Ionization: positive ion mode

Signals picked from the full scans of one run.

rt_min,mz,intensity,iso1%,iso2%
13.42,158.959,1.9e1,-,-
13.42,336.327,1.6e1,-,-
13.43,256.920,9.7e0,-,-
13.44,186.980,3.7e1,-,-
13.45,141.985,3.7e1,-,-
13.45,182.964,2.8e1,-,-
13.45,141.959,2.1e1,-,-
13.45,100.012,1.8e1,-,-
13.45,149.027,1.2e1,-,-
13.46,158.965,3.2e1,-,-
13.46,256.917,1.2e1,-,-
13.46,309.206,1.1e1,-,-
13.49,101.071,2.2e1,-,-
13.49,114.011,9.6e0,-,-
13.50,101.066,1.8e1,-,-
13.50,137.968,1.6e1,-,-
13.51,142.989,2.8e1,-,-
13.51,223.991,2.0e1,-,-
13.52,141.980,4.9e1,-,-
13.53,145.954,1.9e1,-,-
13.54,101.506,1.4e1,-,-
13.55,139.024,9.1e0,-,-
13.55,338.273,8.3e0,-,-
13.57,473.269,2.3e1,-,-
13.58,145.955,2.3e1,-,-
13.58,337.275,1.8e1,-,-
13.58,101.073,1.6e1,-,-
13.58,144.985,1.3e1,-,-
13.58,304.970,1.3e1,-,-
13.59,142.991,1.8e1,-,-
13.61,156.991,1.6e1,-,-
13.61,965.549,1.5e1,-,-
13.61,137.965,1.0e1,-,-
13.61,302.980,4.2e1,-,-
13.61,466.270,2.6e1,-,-
13.61,580.221,1.0e1,-,-
13.61,100.956,9.1e0,-,-
13.62,483.272,4.8e1,26,-
13.62,506.249,3.8e1,-,-
13.62,270.094,3.7e1,27,-
13.62,540.190,3.7e1,-,-
13.62,271.095,1.7e1,-,-
13.62,117.961,1.4e1,-,-
13.62,543.188,9.1e0,-,-
13.63,541.186,3.4e1,-,-
13.63,271.090,2.5e1,-,-
13.63,101.069,1.3e1,-,-
13.65,639.136,2.1e1,-,-
13.65,110.021,2.0e1,-,-
13.66,506.262,3.4e1,-,-
13.67,270.098,2.9e1,-,-
13.67,536.180,2.2e1,-,-
13.67,291.607,1.7e1,-,-
13.67,149.026,9.1e0,-,-
13.67,537.183,1.3e1,-,-
13.67,300.981,9.1e0,-,-
13.68,125.964,1.2e1,-,-
13.68,258.916,9.1e0,-,-
13.69,580.591,9.1e0,-,-
13.72,243.885,3.5e1,-,-
13.72,138.976,1.4e1,-,-
13.72,223.994,2.2e1,-,-
13.73,284.908,1.9e1,-,-
13.73,229.132,8.1e0,-,-
13.74,927.225,9.1e0,-,-
13.77,539.195,1.6e1,-,-
13.78,117.965,1.6e1,-,-
13.78,144.989,1.5e1,-,-
13.78,337.268,9.1e0,-,-
13.78,101.965,8.5e0,-,-
13.79,140.995,4.5e1,-,-
13.79,241.888,2.5e1,-,-
13.79,158.959,2.1e1,-,-
13.80,165.987,2.0e1,-,-
13.80,114.018,1.0e1,-,-
13.80,113.517,9.1e0,-,-
13.81,145.953,2.4e1,-,-
13.82,141.986,4.4e1,-,-
13.82,186.982,3.6e1,-,-
13.82,101.008,1.3e1,-,-
13.83,313.912,1.0e1,-,-
13.85,101.508,1.1e1,-,-
13.85,341.263,1.1e1,-,-
13.86,101.070,2.1e1,-,-
13.87,114.013,1.3e1,-,-
13.87,149.022,1.1e1,-,-
13.87,153.957,1.1e1,-,-
13.87,408.358,1.0e1,-,-
13.88,241.881,2.0e1,-,-
13.88,137.965,1.1e1,-,-
13.88,178.993,9.1e0,-,-
13.89,443.324,1.0e1,-,-
13.89,256.920,2.1e1,-,-
13.89,144.983,1.4e1,-,-
13.90,158.962,2.0e1,-,-
13.92,182.966,3.2e1,-,-
13.92,115.968,2.8e1,-,-
13.94,112.516,3.8e1,-,-
13.94,156.991,1.5e1,-,-
13.95,101.506,1.7e1,-,-
13.96,140.995,4.3e1,-,-
13.97,284.910,2.2e1,-,-
13.97,142.992,1.5e1,-,-
13.97,144.991,1.4e1,-,-
13.98,256.916,1.2e1,-,-
13.99,114.017,1.3e1,-,-
14.00,562.537,1.0e1,-,-
14.00,476.426,9.1e0,-,-
14.00,580.591,8.3e0,-,-
14.00,115.968,2.4e1,-,-
14.00,110.017,2.2e1,-,-
14.00,158.961,1.7e1,-,-
14.02,101.509,1.3e1,-,-
14.04,100.959,1.1e1,-,-
14.04,578.563,1.0e1,-,-
14.04,592.582,8.3e0,-,-
14.05,245.878,2.1e1,-,-
14.05,156.991,1.6e1,-,-
14.05,117.964,1.1e1,-,-
14.05,178.993,1.0e1,-,-
14.06,313.906,1.1e1,-,-
14.06,620.620,9.1e0,-,-
14.07,145.961,2.8e1,-,-
14.07,165.989,2.3e1,-,-
14.08,186.981,3.8e1,-,-
14.09,223.990,2.0e1,-,-
14.10,141.955,2.3e1,-,-
14.11,582.591,9.1e0,-,-
14.11,538.530,9.1e0,-,-
14.12,101.007,1.1e1,-,-
14.13,140.997,3.4e1,-,-
14.13,137.969,1.1e1,-,-
14.13,355.286,1.0e1,-,-
14.14,115.966,2.6e1,-,-
14.14,144.988,1.5e1,-,-
14.14,606.607,9.1e0,-,-
14.14,590.568,8.1e0,-,-
14.15,335.160,2.5e1,-,-
14.15,241.888,2.0e1,-,-
14.15,337.150,1.5e1,-,-
14.16,113.015,3.7e1,-,-
14.16,550.539,1.1e1,-,-
14.16,145.956,2.9e1,-,-
14.17,182.966,3.3e1,-,-
14.18,256.922,1.3e1,-,-
14.19,158.964,1.7e1,-,-
14.19,244.888,1.3e1,-,-
14.20,644.612,9.1e0,-,-
14.21,140.995,4.8e1,-,-
14.21,284.910,2.5e1,-,-
14.21,113.966,1.3e1,-,-
14.21,552.550,1.0e1,-,-
14.21,634.623,1.0e1,-,-
14.22,101.069,1.6e1,-,-
14.22,494.468,1.3e1,-,-
14.22,142.993,2.3e1,-,-
14.22,578.566,1.3e1,-,-
14.23,245.882,2.8e1,-,-
14.23,256.913,1.1e1,-,-
14.24,137.963,1.6e1,-,-
14.25,165.989,1.5e1,-,-
14.25,466.432,1.5e1,-,-
14.25,567.575,8.8e0,-,-
14.26,141.983,4.7e1,-,-
14.26,550.528,8.1e0,-,-
14.27,144.988,1.4e1,-,-
14.27,117.957,1.2e1,-,-
14.27,592.577,1.1e1,-,-
14.27,443.330,1.2e1,-,-
14.27,482.477,1.1e1,-,-
14.27,554.565,1.1e1,-,-
14.27,156.990,1.0e1,-,-
14.28,223.992,2.5e1,-,-
14.28,125.964,9.1e0,-,-
14.29,531.395,1.3e1,-,-
14.29,454.446,9.8e0,-,-
14.29,532.497,9.1e0,-,-
14.30,552.547,1.4e1,-,-
14.32,186.987,3.3e1,-,-
14.32,142.990,2.4e1,-,-
14.32,178.993,1.3e1,-,-
14.32,593.589,8.9e0,-,-
14.32,355.280,1.6e1,-,-
14.32,492.454,1.2e1,-,-
14.32,114.014,8.6e0,-,-
14.33,223.986,2.3e1,-,-
14.34,115.968,2.8e1,-,-
14.34,578.559,1.4e1,-,-
14.34,604.572,1.0e1,-,-
14.34,602.567,1.0e1,-,-
14.34,626.593,8.1e0,-,-
14.35,245.880,2.7e1,-,-
14.35,487.362,1.8e1,-,-
14.36,115.964,3.0e1,-,-
14.36,568.564,1.6e1,-,-
14.36,137.964,1.3e1,-,-
14.37,154.969,1.2e1,-,-
14.37,524.517,1.0e1,-,-
14.38,622.633,1.4e1,-,-
14.38,550.527,1.1e1,-,-
14.39,141.987,4.1e1,-,-
14.39,186.979,3.9e1,-,-
14.39,286.899,2.6e1,-,-
14.39,536.525,1.2e1,-,-
14.39,101.009,1.1e1,-,-
14.40,182.964,2.9e1,-,-
14.40,399.315,1.4e1,-,-
14.40,564.555,1.3e1,-,-
14.40,610.598,9.7e0,-,-
14.41,241.885,1.6e1,-,-
14.41,582.595,1.1e1,-,-
14.41,482.436,1.1e1,-,-
14.42,443.334,1.5e1,-,-
14.42,927.235,1.2e1,-,-
14.43,149.024,1.2e1,-,-
14.43,355.286,2.0e1,-,-
14.43,551.538,9.1e0,-,-
14.44,715.187,1.4e1,-,-
14.44,648.639,1.4e1,-,-
14.44,113.962,1.1e1,-,-
14.44,606.594,1.1e1,-,-
14.44,422.375,9.1e0,-,-
14.44,546.502,9.1e0,-,-
14.45,620.614,1.5e1,-,-
14.45,156.989,1.4e1,-,-
14.45,313.903,1.2e1,-,-
14.46,582.608,1.1e1,-,-
14.47,518.470,1.1e1,-,-
14.48,492.460,1.2e1,-,-
14.48,548.520,1.2e1,-,-
14.48,590.569,1.1e1,-,-
14.48,562.531,1.0e1,-,-
14.48,526.540,9.3e0,-,-
14.49,592.582,1.6e1,-,-
14.49,622.633,1.2e1,-,-
14.49,223.985,2.5e1,-,-
14.49,624.631,8.1e0,-,-
14.50,311.254,2.7e1,-,-
14.50,560.514,9.1e0,-,-
14.51,142.992,2.0e1,-,-
14.51,550.532,1.8e1,-,-
14.51,246.879,8.9e0,-,-
14.52,596.613,1.1e1,-,-
14.52,610.631,1.0e1,-,-
14.52,464.414,9.1e0,-,-
14.53,142.987,2.2e1,-,-
14.53,101.009,1.5e1,-,-
14.53,102.128,9.1e0,-,-
14.54,141.986,4.7e1,-,-
14.54,245.882,2.9e1,-,-
14.54,112.515,2.7e1,-,-
14.54,520.498,1.6e1,-,-
14.54,540.541,1.4e1,-,-
14.54,586.523,1.0e1,-,-
14.55,630.596,1.0e1,-,-
14.55,229.140,9.1e0,-,-
14.56,634.620,1.6e1,-,-
14.56,270.596,1.3e1,-,-
14.57,182.963,3.1e1,-,-
14.57,240.884,9.7e0,-,-
14.57,117.958,9.1e0,-,-
14.58,554.561,1.3e1,-,-
14.58,648.659,9.1e0,-,-
14.59,223.987,2.2e1,-,-
14.59,552.552,1.3e1,-,-
14.59,117.962,1.2e1,-,-
14.60,467.265,1.1e1,-,-
14.60,516.452,9.1e0,-,-
14.60,622.619,1.6e1,-,-
14.60,650.652,1.4e1,-,-
14.60,528.526,1.0e1,-,-
14.61,241.887,2.1e1,-,-
14.61,538.525,1.6e1,-,-
14.61,532.482,1.4e1,-,-
14.61,144.987,1.4e1,-,-
14.61,551.522,9.1e0,-,-
14.62,100.011,2.1e1,-,-
14.62,527.235,2.0e1,-,-
14.62,466.435,1.9e1,-,-
14.62,608.610,1.8e1,-,-
14.63,286.911,1.5e1,-,-
14.63,468.460,1.4e1,-,-
14.63,544.488,1.2e1,-,-
14.63,537.190,1.2e1,-,-
14.63,454.431,1.1e1,-,-
14.63,579.563,1.1e1,-,-
14.63,656.605,1.1e1,-,-
14.64,448.257,5.0e1,-,-
14.64,271.100,2.4e1,-,-
14.64,256.913,1.2e1,-,-
14.64,518.467,1.2e1,-,-
14.64,114.012,9.6e0,-,-
14.65,182.967,3.2e1,-,-
14.65,562.526,1.6e1,-,-
14.65,479.451,9.1e0,-,-
14.65,492.448,1.6e1,-,-
14.65,481.453,1.3e1,-,-
14.65,602.560,1.0e1,-,-
14.66,638.296,3.4e1,-,-
14.66,480.454,1.6e1,-,-
14.66,574.529,1.1e1,-,-
14.67,526.530,1.5e1,-,-
14.68,241.885,1.8e1,-,-
14.68,604.574,1.6e1,-,-
14.68,436.362,1.6e1,-,-
14.68,467.260,1.6e1,-,-
14.68,658.619,1.1e1,-,-
14.68,927.260,9.1e0,-,-
14.68,497.490,9.1e0,-,-
14.69,552.545,2.5e1,-,-
14.69,508.489,2.1e1,-,-
14.69,608.595,1.7e1,-,-
14.69,636.633,1.4e1,-,-
14.70,618.589,1.7e1,-,-
14.71,540.186,2.6e1,-,-
14.71,582.599,1.8e1,-,-
14.71,622.636,1.6e1,-,-
14.71,520.488,1.6e1,-,-
14.71,588.548,1.4e1,-,-
14.71,646.620,1.2e1,-,-
14.71,284.914,2.4e1,-,-
14.71,468.450,1.6e1,-,-
14.71,630.588,1.3e1,-,-
14.72,506.258,5.0e1,-,-
14.72,141.983,4.5e1,-,-
14.72,223.993,2.7e1,-,-
14.72,548.525,2.1e1,-,-
14.72,676.671,1.2e1,-,-
14.72,484.488,1.0e1,-,-
14.73,534.506,1.8e1,-,-
14.73,636.647,1.7e1,-,-
14.73,644.620,1.4e1,-,-
14.73,542.206,1.1e1,-,-
14.74,568.570,1.6e1,-,-
14.74,270.594,1.5e1,-,-
14.74,576.554,1.5e1,-,-
14.74,492.452,1.3e1,-,-
14.74,532.487,1.2e1,-,-
14.75,271.097,3.1e1,-,-
14.75,648.647,2.2e1,-,-
14.75,482.470,1.8e1,-,-
14.75,538.524,1.7e1,-,-
14.76,470.475,1.5e1,-,-
14.76,478.434,1.3e1,-,-
14.76,466.262,5.1e1,-,-
14.76,480.458,2.0e1,-,-
14.76,527.239,1.8e1,-,-
14.76,290.604,1.6e1,-,-
14.76,610.634,1.5e1,-,-
14.76,454.439,1.1e1,-,-
14.77,142.989,2.1e1,-,-
14.77,552.552,2.0e1,-,-
14.77,113.961,1.7e1,-,-
14.77,558.498,1.1e1,-,-
14.78,483.263,2.3e1,-,-
14.78,566.566,1.8e1,-,-
14.78,504.453,1.7e1,-,-
14.78,468.459,1.5e1,-,-
14.78,182.190,1.2e1,-,-
14.79,578.559,2.9e1,-,-
14.79,639.131,2.5e1,-,-
14.79,658.624,1.1e1,-,-
14.79,369.258,1.1e1,-,-
14.80,494.476,2.6e1,-,-
14.80,510.510,2.5e1,-,-
14.80,536.510,2.0e1,-,-
14.80,928.248,1.3e1,-,-
14.80,490.442,1.1e1,-,-
14.80,246.883,1.0e1,-,-
14.80,188.983,9.1e0,-,-
14.81,594.590,2.4e1,-,-
14.81,286.904,2.1e1,-,-
14.81,546.503,1.3e1,-,-
14.81,617.587,9.1e0,-,-
14.81,569.588,9.1e0,-,-
14.81,547.508,9.1e0,-,-
14.82,632.605,2.0e1,-,-
14.82,540.558,1.6e1,-,-
14.82,113.965,1.1e1,-,-
14.82,466.434,1.7e1,-,-
14.82,619.590,9.1e0,-,-
14.82,452.423,9.1e0,-,-
14.83,590.560,2.1e1,-,-
14.83,542.566,1.2e1,-,-
14.83,686.653,1.1e1,-,-
14.83,607.166,9.7e0,-,-
14.84,182.962,3.8e1,-,-
14.84,496.487,2.5e1,-,-
14.84,564.543,2.4e1,-,-
14.84,622.626,2.2e1,-,-
14.84,688.661,1.1e1,-,-
14.85,574.527,1.6e1,-,-
14.85,563.535,1.4e1,-,-
14.85,664.670,1.2e1,-,-
14.85,521.495,1.2e1,-,-
14.85,464.417,1.0e1,-,-
14.85,702.694,9.1e0,-,-
14.86,538.541,2.4e1,50,-
14.86,541.192,2.4e1,-,-
14.86,540.196,1.8e1,-,-
